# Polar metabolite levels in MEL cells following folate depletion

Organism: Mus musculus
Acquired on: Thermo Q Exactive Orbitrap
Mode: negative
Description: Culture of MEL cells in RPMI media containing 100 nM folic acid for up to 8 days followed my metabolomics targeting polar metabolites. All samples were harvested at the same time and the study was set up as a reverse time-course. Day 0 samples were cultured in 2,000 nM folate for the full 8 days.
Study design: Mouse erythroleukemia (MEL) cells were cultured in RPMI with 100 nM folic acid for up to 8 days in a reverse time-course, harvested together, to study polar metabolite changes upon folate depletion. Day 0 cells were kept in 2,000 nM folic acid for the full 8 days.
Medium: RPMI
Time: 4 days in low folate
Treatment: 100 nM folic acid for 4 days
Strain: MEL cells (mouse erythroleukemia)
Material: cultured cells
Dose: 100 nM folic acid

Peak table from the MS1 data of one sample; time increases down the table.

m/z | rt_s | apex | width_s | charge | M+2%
723.916 | 659 | 1.7e5 | 14 | - | -
395.065 | 659 | 1.4e5 | 16 | - | -
125.900 | 659 | 1.0e5 | 9 | - | -
430.117 | 659 | 8.2e4 | 12 | - | -
175.034 | 659 | 7.4e4 | 21 | - | -
189.004 | 659 | 4.8e4 | 9 | - | -
228.028 | 661 | 4.6e5 | 14 | - | -
708.027 | 661 | 4.2e5 | 11 | - | -
314.966 | 661 | 2.1e5 | 11 | - | -
227.202 | 661 | 1.5e5 | 205 | - | -
617.995 | 661 | 1.3e5 | 9 | - | -
132.965 | 661 | 1.2e5 | 9 | - | -
235.014 | 661 | 1.0e5 | 11 | - | -
466.003 | 661 | 9.9e4 | 16 | - | -
219.037 | 661 | 8.5e4 | 11 | - | -
143.072 | 661 | 7.7e4 | 11 | - | -
125.025 | 661 | 7.2e4 | 18 | - | -
112.999 | 661 | 6.8e4 | 14 | - | -
170.997 | 661 | 5.9e4 | 11 | - | -
145.051 | 661 | 5.7e4 | 107 | - | -
509.998 | 661 | 4.4e4 | 7 | - | -
576.949 | 664 | 4.2e5 | 11 | 2 | -
565.963 | 664 | 3.7e5 | 11 | 1 | -
587.981 | 664 | 3.6e5 | 16 | 1 | -
383.028 | 664 | 2.7e5 | 14 | - | -
603.967 | 664 | 1.9e5 | 16 | - | -
353.508 | 664 | 1.9e5 | 11 | - | -
307.032 | 664 | 1.8e5 | 21 | - | -
281.464 | 664 | 1.8e5 | 18 | - | -
538.950 | 664 | 1.7e5 | 14 | 2 | -
641.916 | 664 | 1.2e5 | 16 | - | -
584.938 | 664 | 1.2e5 | 9 | - | -
506.040 | 664 | 1.2e5 | 11 | - | -
276.981 | 664 | 1.1e5 | 16 | - | -
532.450 | 664 | 9.7e4 | 9 | - | -
241.218 | 664 | 9.3e4 | 127 | - | -
565.917 | 664 | 8.7e4 | 16 | - | -
274.141 | 664 | 8.4e4 | 14 | - | -
841.439 | 664 | 8.1e4 | 11 | - | -
312.966 | 664 | 7.7e4 | 11 | - | -
